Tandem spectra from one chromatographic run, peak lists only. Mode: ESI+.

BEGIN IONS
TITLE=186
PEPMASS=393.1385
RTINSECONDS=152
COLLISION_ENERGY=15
393.1366 80
375.1278 15
283.1263 15
259.0818 100
235.0782 20
233.9966 21
221.0808 18
221.0749 23
220.1060 15
220.0631 34
219.0685 16
219.0607 63
215.0673 18
214.0640 15
195.0756 13
188.0809 62
173.0621 15
171.0828 13
146.0664 21
145.0487 19
117.0680 33
115.0073 14
END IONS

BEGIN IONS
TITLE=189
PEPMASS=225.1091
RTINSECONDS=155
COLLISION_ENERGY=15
225.1087 100
219.8349 17
213.0188 18
210.0881 21
191.8230 19
180.0785 21
175.0700 14
171.0449 13
168.0569 15
167.0712 31
163.0013 16
153.0565 23
153.0518 15
152.0631 13
149.0612 15
139.9771 13
133.8337 16
132.9159 22
132.0810 16
129.0957 14
129.0704 13
115.0546 22
END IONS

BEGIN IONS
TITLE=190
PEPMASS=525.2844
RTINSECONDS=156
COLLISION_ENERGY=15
525.2849 100
183.0798 1
END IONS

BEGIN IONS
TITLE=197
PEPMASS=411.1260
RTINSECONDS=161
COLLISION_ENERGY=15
366.2388 11
357.8850 10
323.2039 8
285.1083 12
277.0911 8
237.0750 8
235.1109 8
235.0603 22
207.1014 10
190.0940 23
189.0916 100
187.0003 13
159.0815 11
154.0833 10
153.0664 10
152.0454 8
146.0997 11
143.0834 20
143.0742 8
128.0642 8
128.0597 19
119.0850 30
END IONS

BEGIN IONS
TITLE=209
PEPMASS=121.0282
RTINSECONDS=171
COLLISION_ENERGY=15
121.0261 100
118.0343 76
116.8470 33
115.0159 67
113.8475 64
112.9209 60
112.8833 87
111.9618 49
107.8498 62
106.0142 36
105.9839 49
101.1035 49
END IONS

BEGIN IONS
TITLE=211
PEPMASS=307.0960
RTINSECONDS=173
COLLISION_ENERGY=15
278.0995 46
250.8973 77
247.0789 44
245.1032 43
243.1012 100
231.0979 56
210.8806 41
210.0419 96
209.8777 44
193.9912 43
189.9386 48
189.0530 43
186.0878 54
168.9220 63
167.1004 53
165.9684 56
154.0778 54
154.0648 83
151.9771 68
142.0753 41
141.0741 53
115.0557 66
END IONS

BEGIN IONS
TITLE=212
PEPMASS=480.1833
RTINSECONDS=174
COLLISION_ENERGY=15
374.0784 7
307.1133 73
305.1615 15
304.1520 70
287.1296 7
280.0236 6
237.0956 7
236.0953 6
225.1581 8
204.0762 20
204.0694 17
203.0698 100
201.0239 9
199.0192 10
192.1044 7
175.0768 7
171.0423 27
161.0588 8
155.0887 6
154.0215 7
143.0498 9
137.0573 9
END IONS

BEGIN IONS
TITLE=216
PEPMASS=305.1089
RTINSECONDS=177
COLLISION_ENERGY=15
305.1068 100
289.9966 18
289.0902 22
262.2244 20
256.1098 18
251.9065 32
248.8393 18
239.1729 19
224.0546 27
221.0639 16
219.9501 17
218.0819 20
181.0717 23
181.0158 23
168.0709 19
163.0083 19
156.0505 20
152.0715 15
147.0456 19
144.0515 16
134.0967 40
134.0599 20
END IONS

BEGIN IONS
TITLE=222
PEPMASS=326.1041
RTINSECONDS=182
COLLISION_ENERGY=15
295.0878 50
249.0704 90
241.1102 48
209.8752 100
195.1081 98
193.0841 50
181.0524 66
173.0285 48
167.2021 48
153.0695 50
151.0410 58
149.0291 58
147.9970 50
143.0839 48
139.9913 61
135.0805 55
128.0692 60
123.1170 47
122.0571 58
121.1052 73
115.0351 65
105.0695 48
END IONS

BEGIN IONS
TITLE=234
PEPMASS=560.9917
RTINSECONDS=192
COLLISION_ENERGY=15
543.3179 68
518.0632 51
388.2113 91
373.2484 93
352.0446 57
348.2215 68
347.6572 56
330.2144 63
312.2057 85
303.2258 62
283.1887 72
281.1841 56
270.1884 62
251.1819 59
241.0764 51
214.1336 65
198.1257 50
176.1156 84
171.0787 87
162.0901 57
148.1206 74
121.1029 100
END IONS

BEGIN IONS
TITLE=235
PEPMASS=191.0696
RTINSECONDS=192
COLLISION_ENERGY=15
179.0774 55
175.0641 34
169.0640 47
165.0713 69
164.0461 35
151.0544 33
151.0490 43
145.1013 64
143.0861 51
133.1002 49
131.0845 40
129.0725 100
127.9233 47
124.0062 36
121.0764 45
120.0800 98
119.0868 44
118.0653 54
117.0691 85
109.0754 42
107.0477 49
105.0331 44
END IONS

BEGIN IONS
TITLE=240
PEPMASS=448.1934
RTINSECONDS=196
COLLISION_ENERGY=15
419.9305 11
356.3210 11
351.0638 13
346.0031 13
329.1973 11
315.0577 17
291.0619 17
276.1505 15
275.1597 29
267.1195 14
249.0876 16
201.1628 13
199.0291 16
198.0197 11
194.1179 18
183.0815 100
173.1838 11
165.0684 25
159.0093 14
136.0461 12
129.0673 15
104.1117 21
END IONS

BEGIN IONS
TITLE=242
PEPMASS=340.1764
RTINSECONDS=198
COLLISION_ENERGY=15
283.0049 75
272.0824 46
258.0677 80
257.0470 49
251.0657 43
241.1170 41
240.0640 98
193.1159 85
173.0629 62
167.1149 61
157.0325 100
154.9934 43
153.0584 44
149.0599 57
147.1168 80
135.0480 41
133.1001 69
132.0551 72
131.0156 39
130.0640 49
128.0618 46
115.0547 39
END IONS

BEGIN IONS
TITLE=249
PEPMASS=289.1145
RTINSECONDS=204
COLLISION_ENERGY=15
289.1128 100
278.0048 10
272.7986 12
249.7388 10
228.8569 12
227.0835 11
217.1042 11
208.1340 17
203.0708 44
202.1033 12
202.0835 19
201.0983 28
201.0565 10
175.0756 13
172.0467 10
171.0431 29
165.8158 11
162.0729 10
161.0230 11
160.0494 39
143.0496 11
132.0637 10
END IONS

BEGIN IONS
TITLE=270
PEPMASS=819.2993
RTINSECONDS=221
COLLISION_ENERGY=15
423.1518 4
422.1478 22
421.1450 100
404.1370 2
403.1342 13
342.1352 1
341.1341 7
324.1290 1
323.1231 5
287.1235 1
245.1136 6
END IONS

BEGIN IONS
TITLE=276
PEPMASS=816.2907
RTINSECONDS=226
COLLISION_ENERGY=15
422.1484 2
421.1442 100
403.1349 3
400.1282 1
377.0904 1
359.0758 1
341.1337 1
159.1164 2
END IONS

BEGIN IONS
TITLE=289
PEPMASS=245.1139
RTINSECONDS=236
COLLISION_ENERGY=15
232.9810 43
228.9191 54
219.8219 47
189.1239 42
185.0637 55
158.1855 43
156.0674 100
155.0856 83
154.0778 42
153.8592 47
147.9072 46
145.1001 71
128.0625 63
119.0886 58
117.0682 53
116.0617 66
116.0554 72
115.0519 72
106.1451 53
103.0208 57
102.8647 47
101.9880 49
END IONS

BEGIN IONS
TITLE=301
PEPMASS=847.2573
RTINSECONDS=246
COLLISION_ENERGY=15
437.1292 4
436.1275 21
435.1237 100
418.1164 2
417.1130 7
356.1191 1
355.1141 4
337.1023 3
317.0678 4
309.1077 2
275.0586 1
273.0971 1
259.0929 5
END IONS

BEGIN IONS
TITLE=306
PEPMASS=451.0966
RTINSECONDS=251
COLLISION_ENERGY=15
451.0921 6
318.0723 16
317.0673 100
290.0769 7
289.0742 11
279.1531 12
276.0600 14
275.1577 12
275.0572 31
258.0508 6
257.0463 65
255.0663 5
247.0625 18
233.0450 5
230.0562 9
229.0517 71
213.0563 8
159.1182 5
157.0327 10
119.0490 5
117.0704 12
110.9735 9
END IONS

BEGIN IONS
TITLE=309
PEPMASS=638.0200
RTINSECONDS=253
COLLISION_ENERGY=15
613.8768 10
613.3623 9
601.7246 10
586.8270 8
544.3340 8
540.7816 8
435.0926 15
350.8082 10
318.0746 28
318.0683 13
317.0679 91
275.0569 35
259.1415 12
257.0496 11
229.0534 12
219.0999 9
192.1084 13
191.1056 100
145.1005 18
145.0585 8
141.0193 14
117.0695 16
END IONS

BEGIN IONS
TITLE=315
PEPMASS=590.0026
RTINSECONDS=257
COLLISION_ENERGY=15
543.3267 38
532.3039 17
528.6360 19
527.0118 17
521.7151 13
499.7766 14
474.1517 14
469.3883 19
372.1943 14
329.1871 13
298.1855 14
230.1806 22
228.1340 21
198.1275 22
187.1091 19
175.1181 19
159.1124 100
158.0908 13
127.0865 12
115.0841 17
114.0920 26
113.0724 13
END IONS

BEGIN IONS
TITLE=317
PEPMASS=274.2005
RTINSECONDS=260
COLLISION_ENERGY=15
274.2021 58
265.0652 15
259.1288 17
232.0788 17
229.0492 30
204.0901 17
195.9338 17
171.0437 19
165.0191 15
163.0506 15
161.1313 16
155.0861 38
154.0815 14
150.9374 16
144.1022 100
139.9988 16
132.0529 35
131.1068 21
131.0493 17
116.0553 29
115.0539 18
106.9415 15
END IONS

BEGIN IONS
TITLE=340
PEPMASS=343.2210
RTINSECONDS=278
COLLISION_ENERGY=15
343.2209 100
275.0563 7
268.7830 8
260.0429 8
250.8213 8
225.9457 8
224.0332 6
215.8221 5
207.9985 6
200.1316 5
200.1263 6
198.9988 6
189.8753 5
182.1192 8
163.9942 6
162.0091 6
149.9087 5
140.1071 10
123.0424 6
120.0780 5
118.0392 5
100.1111 6
END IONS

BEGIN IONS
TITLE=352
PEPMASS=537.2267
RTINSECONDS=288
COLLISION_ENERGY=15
479.1993 51
453.1947 62
427.1453 44
426.1395 42
419.3266 62
411.0335 47
404.9290 71
363.1068 56
356.1027 42
344.7500 51
335.6640 100
335.1437 69
316.1908 67
268.1026 51
268.0350 56
255.9468 44
249.1168 91
214.0313 49
211.9739 44
147.1172 49
137.0641 44
129.0692 44
END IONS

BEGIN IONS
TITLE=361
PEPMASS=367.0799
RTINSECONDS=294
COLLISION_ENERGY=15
341.1318 30
328.0638 27
328.0559 25
291.8267 35
291.0079 32
280.0838 50
265.8426 29
244.9797 34
240.9421 29
237.0216 24
217.0307 100
203.0675 25
191.1059 73
148.9853 47
147.9945 26
133.1015 26
123.9985 32
121.9767 23
119.0833 28
117.0720 44
117.0680 43
110.9748 23
END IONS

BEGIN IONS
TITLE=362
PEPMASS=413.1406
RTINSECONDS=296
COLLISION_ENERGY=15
408.1861 18
394.2286 17
377.2257 15
349.1688 16
329.1529 28
320.0229 28
311.8338 18
259.0763 16
251.0590 15
244.0626 26
240.0978 24
238.0285 22
235.1487 36
223.0644 16
220.0164 17
201.0676 15
194.0891 100
193.1570 22
179.0171 16
159.1182 80
137.9328 20
137.0282 16
END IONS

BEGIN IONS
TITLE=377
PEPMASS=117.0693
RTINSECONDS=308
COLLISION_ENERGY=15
117.0713 100
107.9779 65
END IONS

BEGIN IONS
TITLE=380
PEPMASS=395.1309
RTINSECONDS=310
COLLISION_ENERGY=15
377.2486 4
359.1435 3
358.3270 3
269.1147 3
241.1205 3
236.9282 3
219.1000 4
192.1097 14
191.1065 100
189.0257 3
173.0968 6
165.1398 3
163.0738 4
146.1023 4
145.1010 51
143.0848 3
139.0507 3
126.9691 3
118.0713 4
117.0718 17
117.0683 28
115.0544 5
END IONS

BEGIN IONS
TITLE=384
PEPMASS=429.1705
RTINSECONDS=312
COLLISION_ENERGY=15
405.2746 7
374.8483 10
368.0975 7
363.0316 7
348.7703 7
338.7174 14
320.8097 12
297.6914 7
293.2847 7
292.8115 9
280.3493 7
255.7929 8
254.1436 8
253.1407 100
253.1096 8
192.1136 7
192.1084 11
191.1060 34
185.9613 7
184.0232 9
145.1002 9
141.1341 7
END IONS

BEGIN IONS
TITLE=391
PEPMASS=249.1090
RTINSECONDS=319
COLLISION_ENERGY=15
203.1053 5
192.0081 14
191.9264 11
190.9285 25
181.1519 6
174.0883 6
169.9152 7
167.9167 17
167.0397 6
166.9311 14
160.9917 10
153.0597 5
150.9086 8
149.9072 100
148.9217 11
147.0025 12
132.9037 35
131.9893 7
128.0626 6
115.9801 8
115.0530 7
112.9870 8
END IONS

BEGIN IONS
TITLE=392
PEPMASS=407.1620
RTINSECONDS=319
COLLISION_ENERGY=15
349.1426 43
280.1419 40
276.0664 34
235.0443 73
233.1515 51
233.0262 87
231.1382 47
231.0947 100
203.0710 87
200.9986 47
193.1192 34
193.0292 45
189.0589 34
187.0206 65
183.0684 39
174.0092 45
173.0461 40
172.0523 40
171.0251 48
154.9007 97
151.0788 34
109.1041 40
END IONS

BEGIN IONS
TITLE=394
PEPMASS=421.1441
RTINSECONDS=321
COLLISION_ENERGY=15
421.1419 100
406.9286 19
406.8249 24
403.4539 18
403.1375 42
400.7113 17
392.8151 24
392.1380 18
391.2386 29
374.6910 18
323.1294 36
311.7764 36
302.2946 19
293.9824 18
252.7635 17
247.1238 21
245.1122 43
239.2507 18
206.0224 25
185.9956 21
151.0768 44
133.0659 43
END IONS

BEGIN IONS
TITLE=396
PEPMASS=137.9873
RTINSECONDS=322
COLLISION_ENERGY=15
121.0746 100
115.0535 93
END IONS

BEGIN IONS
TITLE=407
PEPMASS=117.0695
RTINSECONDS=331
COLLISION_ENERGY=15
115.0551 100
END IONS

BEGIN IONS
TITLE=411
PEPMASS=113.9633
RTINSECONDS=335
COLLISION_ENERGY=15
113.0381 100
END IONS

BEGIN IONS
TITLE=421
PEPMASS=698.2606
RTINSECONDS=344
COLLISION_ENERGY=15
662.5110 60
641.1866 57
602.6499 91
597.7947 62
575.3159 53
506.1771 58
500.0308 66
475.0697 60
403.1593 55
364.0879 51
360.6947 100
315.1251 98
267.0945 49
265.1223 98
261.0741 62
221.0439 62
213.0316 53
181.0276 49
169.0140 53
130.0904 72
120.0805 53
120.0757 58
END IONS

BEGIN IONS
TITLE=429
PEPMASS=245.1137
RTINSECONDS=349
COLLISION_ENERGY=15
228.8794 40
223.2207 60
221.0615 40
207.1023 58
202.0814 64
198.1582 39
183.1154 42
183.0777 53
175.9908 40
175.7908 37
167.8377 60
161.9733 80
155.0849 73
153.0685 46
147.9709 100
145.0992 38
144.1040 40
142.0768 41
137.8830 65
129.0685 41
115.0527 53
111.1478 46
END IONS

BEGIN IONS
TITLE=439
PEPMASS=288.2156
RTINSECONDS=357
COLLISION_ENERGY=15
288.2131 100
283.3388 22
280.0000 41
275.8543 26
251.0164 32
249.7926 17
229.1446 54
228.8073 26
215.1245 19
213.7865 26
211.1538 19
205.7992 17
194.1371 18
192.0846 19
187.9770 17
169.8399 27
157.0133 22
150.9709 20
144.1011 96
143.8554 17
117.0683 17
109.0998 21
END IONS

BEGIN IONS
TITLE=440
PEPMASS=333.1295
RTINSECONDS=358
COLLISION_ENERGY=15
333.1295 100
319.1317 16
279.1721 15
279.0854 13
267.0852 11
249.1607 14
235.1447 15
213.1293 12
209.1312 16
208.8112 23
194.1046 13
183.1176 11
177.0206 11
174.0333 12
167.0865 15
165.0668 21
165.0594 15
155.0881 11
148.9560 20
142.0804 12
131.0842 19
117.0699 13
END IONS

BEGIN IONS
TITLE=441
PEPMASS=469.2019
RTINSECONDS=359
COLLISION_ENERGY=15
297.1081 70
296.1259 17
296.1184 4
295.1846 11
293.1718 29
275.0950 3
261.1469 6
243.1362 3
235.0720 15
220.0466 5
214.0943 4
213.0896 38
190.9575 3
181.0656 6
177.1272 4
166.0961 3
165.0903 100
153.0705 4
153.0653 4
152.0631 3
137.0951 15
117.0720 3
END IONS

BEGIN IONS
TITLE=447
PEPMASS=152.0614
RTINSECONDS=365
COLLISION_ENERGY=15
152.0621 100
127.0570 10
126.0443 14
112.9660 10
100.9566 10
END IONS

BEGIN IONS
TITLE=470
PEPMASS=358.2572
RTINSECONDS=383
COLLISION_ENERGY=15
358.2584 100
355.8484 14
277.1166 8
240.0672 9
215.0749 7
212.1521 13
196.0999 6
179.1443 22
162.1310 9
159.1130 8
157.0521 6
155.0887 6
144.1005 15
144.0781 8
137.1341 11
131.0901 8
123.0788 8
119.0845 6
118.0867 7
117.0680 6
109.1002 6
109.0356 24
END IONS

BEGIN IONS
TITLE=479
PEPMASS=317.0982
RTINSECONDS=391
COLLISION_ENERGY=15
256.1504 57
245.1178 45
241.1070 48
236.1489 45
215.0351 50
209.1294 100
203.0699 59
201.1274 47
181.0983 53
174.1033 51
169.0993 85
167.0851 61
162.1375 54
159.1163 47
157.1007 55
155.0833 52
143.0860 81
130.0775 45
129.0682 48
127.0538 71
119.0852 94
105.0682 85
END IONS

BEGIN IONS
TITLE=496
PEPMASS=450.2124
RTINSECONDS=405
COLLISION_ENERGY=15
435.1199 6
411.2191 7
331.7005 5
277.1810 12
277.1756 22
276.1642 14
275.1954 6
275.1595 100
275.1155 6
257.1242 6
255.1131 5
236.9407 5
235.1342 7
199.0231 8
179.1433 14
175.1112 6
161.1296 19
147.1164 5
133.1012 9
119.0842 11
113.9775 5
107.0839 6
END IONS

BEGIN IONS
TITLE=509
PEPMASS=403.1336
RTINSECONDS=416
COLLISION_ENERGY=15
403.1349 52
370.0871 21
369.2381 39
324.9184 16
282.7947 20
268.9379 16
262.1930 17
260.1504 17
253.1602 21
246.0321 22
227.1048 100
203.0824 17
199.1092 18
199.0173 23
197.0642 16
188.7840 19
183.1179 19
175.1753 34
168.9931 17
159.1160 19
150.9767 31
125.0980 26
END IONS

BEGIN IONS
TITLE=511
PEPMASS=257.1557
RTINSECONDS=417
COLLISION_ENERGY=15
245.0859 47
218.9769 58
200.0796 44
189.0731 58
188.1447 44
177.0913 45
167.0893 62
161.1312 92
160.1206 32
155.0835 47
155.0641 33
154.0726 36
153.0719 67
150.0934 91
145.1014 45
145.0317 68
133.0988 33
132.0822 32
116.0577 42
115.0557 100
107.0500 39
105.0695 75
END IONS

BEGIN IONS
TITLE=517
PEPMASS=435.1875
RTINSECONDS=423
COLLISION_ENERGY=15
435.1878 43
396.1884 21
284.0483 24
261.1806 100
261.1494 37
260.1685 22
259.1659 61
259.1359 23
259.1285 20
258.1151 17
247.0989 22
241.1960 18
219.1055 29
218.0821 21
217.0299 21
205.0847 22
166.0760 24
161.1311 59
143.0888 28
133.0993 28
121.1007 24
119.0839 25
END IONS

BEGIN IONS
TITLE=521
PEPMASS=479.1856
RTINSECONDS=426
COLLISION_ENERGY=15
479.1795 17
419.2612 17
418.2567 44
347.2321 18
330.2073 32
307.1873 9
305.2049 13
305.1679 10
304.1961 16
304.1608 10
303.1902 30
303.1551 100
286.2152 29
264.0641 12
245.0860 18
201.0942 9
176.0127 17
162.1102 15
161.1306 11
160.0746 15
146.0575 10
126.9687 14
END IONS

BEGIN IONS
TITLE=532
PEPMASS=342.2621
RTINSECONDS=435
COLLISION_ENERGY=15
342.2631 100
308.0729 30
265.1091 25
260.7251 27
240.2312 39
233.1921 57
229.0844 25
226.1472 43
220.0749 27
216.0405 38
213.0317 29
211.0141 26
199.1152 29
189.0253 41
184.0464 24
182.1615 27
175.0053 28
165.1794 24
155.0858 28
144.1006 29
142.0754 24
117.0700 37
END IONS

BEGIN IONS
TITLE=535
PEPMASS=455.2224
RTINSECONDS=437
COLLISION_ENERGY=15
386.1829 14
353.2082 16
325.3972 26
304.1019 19
283.1300 11
282.2462 11
281.2393 18
281.2024 12
280.1970 19
279.2305 38
279.1928 100
269.0643 14
261.1809 27
249.8191 10
242.7754 12
204.0195 14
187.1430 26
171.0535 13
161.1307 29
148.0208 12
127.9399 12
103.0613 14
END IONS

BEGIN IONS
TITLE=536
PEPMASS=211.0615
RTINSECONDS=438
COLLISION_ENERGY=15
186.2045 57
185.0924 55
171.0821 57
167.0819 40
157.1011 67
141.0690 43
138.0466 55
117.0682 100
116.0609 88
115.9687 50
113.9390 36
109.0329 36
105.0683 57
101.9397 40
END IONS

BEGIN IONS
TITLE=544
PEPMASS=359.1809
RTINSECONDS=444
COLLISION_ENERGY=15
359.1805 100
354.0542 17
328.9540 22
315.8760 18
310.7561 17
309.9378 21
300.0553 21
296.9224 20
291.0684 17
228.9421 22
192.8783 17
183.1169 31
161.1302 33
155.9821 22
148.1204 17
140.9107 17
124.9399 26
116.1144 17
113.9284 18
110.1042 27
109.9935 23
105.0702 21
END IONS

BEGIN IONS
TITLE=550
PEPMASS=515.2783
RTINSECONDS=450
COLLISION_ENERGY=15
499.2737 30
423.1175 54
411.1010 37
397.1002 28
382.1231 28
361.1970 29
353.1227 43
339.2856 67
339.1232 28
335.1279 29
311.1865 25
285.1672 100
261.1454 47
247.0388 36
220.9998 28
204.0498 25
199.0089 27
149.0197 53
147.0597 29
133.0635 28
118.9706 29
107.0840 37
END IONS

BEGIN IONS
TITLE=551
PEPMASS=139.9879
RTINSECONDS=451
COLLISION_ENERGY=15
128.0594 35
115.0522 100
END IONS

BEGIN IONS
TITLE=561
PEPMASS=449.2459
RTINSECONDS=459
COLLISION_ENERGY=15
449.2472 100
438.8738 14
432.9594 11
431.2449 65
414.2892 19
409.1492 14
388.0450 18
376.2559 20
307.1893 12
296.3544 15
277.1094 11
275.1985 10
273.1869 24
259.0977 10
207.0311 12
181.0145 11
175.9473 18
169.9660 10
166.9333 10
160.1223 12
145.0990 13
132.0435 14
END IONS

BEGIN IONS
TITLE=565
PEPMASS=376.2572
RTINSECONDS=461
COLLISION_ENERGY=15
376.2556 100
362.1475 17
359.2225 9
330.8685 10
292.2004 10
277.0514 8
275.1700 12
274.6947 10
272.1799 10
263.0529 16
257.0858 9
253.0370 13
249.0858 10
248.0831 14
221.1202 10
209.1325 22
177.0885 10
173.0777 11
172.9844 12
163.1087 9
159.1210 9
143.9987 10
END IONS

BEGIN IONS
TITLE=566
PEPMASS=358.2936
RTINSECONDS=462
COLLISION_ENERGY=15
345.0018 100
319.1903 45
315.1154 74
299.2383 83
279.8264 43
252.0607 57
251.1319 62
229.0443 45
199.1888 33
196.1223 38
191.1409 33
185.0966 45
175.0064 57
174.9472 43
170.0631 36
154.1064 33
149.9917 40
149.0373 57
147.0768 57
129.0924 45
129.0704 36
117.0701 45
END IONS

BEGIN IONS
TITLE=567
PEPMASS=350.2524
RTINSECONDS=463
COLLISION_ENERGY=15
333.1614 49
307.0829 44
269.1562 60
266.1122 100
250.1631 96
234.0198 64
217.1602 51
210.0414 82
208.0992 47
201.1632 76
196.0963 53
194.1093 87
192.2471 42
176.9671 53
166.8944 49
143.0880 36
136.9898 49
133.0980 38
115.0962 84
115.0926 76
115.0512 76
106.9779 33
END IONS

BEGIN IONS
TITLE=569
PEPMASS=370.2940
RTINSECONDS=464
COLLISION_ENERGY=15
346.0011 58
326.8665 48
303.8468 46
298.1730 46
291.0017 51
284.2160 65
274.8881 100
262.0199 52
236.0560 51
234.7458 74
221.1324 55
218.1048 48
191.0054 55
190.1255 51
178.8171 54
174.7927 45
160.0973 45
154.0267 45
149.8939 48
146.0920 57
144.1001 80
115.9895 51
END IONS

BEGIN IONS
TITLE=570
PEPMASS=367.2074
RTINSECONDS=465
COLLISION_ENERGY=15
367.2054 100
351.0138 33
338.3302 52
329.9430 41
326.1770 46
311.8533 61
311.2130 65
302.1956 65
296.1506 85
293.1725 41
291.8905 48
230.8740 43
213.0584 37
205.1236 59
195.1213 54
183.9169 33
181.0174 30
165.0049 59
131.9053 35
112.9893 39
END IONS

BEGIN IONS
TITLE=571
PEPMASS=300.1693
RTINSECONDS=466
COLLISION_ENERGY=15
294.9527 56
276.0225 38
259.8937 100
237.0503 29
233.0212 47
221.0665 51
219.1680 64
200.1266 49
198.1307 54
187.1135 29
187.0042 29
185.1376 73
175.9033 60
172.1214 55
141.0716 67
139.8883 27
139.0516 31
135.1182 44
133.0663 51
130.0777 35
118.0654 36
105.0732 76
END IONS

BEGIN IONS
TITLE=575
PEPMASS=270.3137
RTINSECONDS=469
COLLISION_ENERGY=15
270.3128 100
227.9440 15
218.8896 16
209.0945 16
168.0865 10
166.0707 12
165.0676 14
159.1940 9
158.1922 26
158.0925 10
152.0607 40
119.0561 10
109.0059 27
END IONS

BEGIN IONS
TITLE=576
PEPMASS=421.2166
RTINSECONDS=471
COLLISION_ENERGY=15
421.2126 96
383.1575 62
319.9863 50
310.1316 65
287.1562 65
281.7857 82
257.1166 57
255.0991 85
253.0663 65
248.9713 57
246.1909 45
239.1450 55
227.1171 65
214.8281 42
201.0176 47
197.1329 100
186.9146 45
181.0129 50
163.1458 80
155.0872 55
146.9952 95
109.0997 57
END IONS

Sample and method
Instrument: Waters SYNAPT G2-S
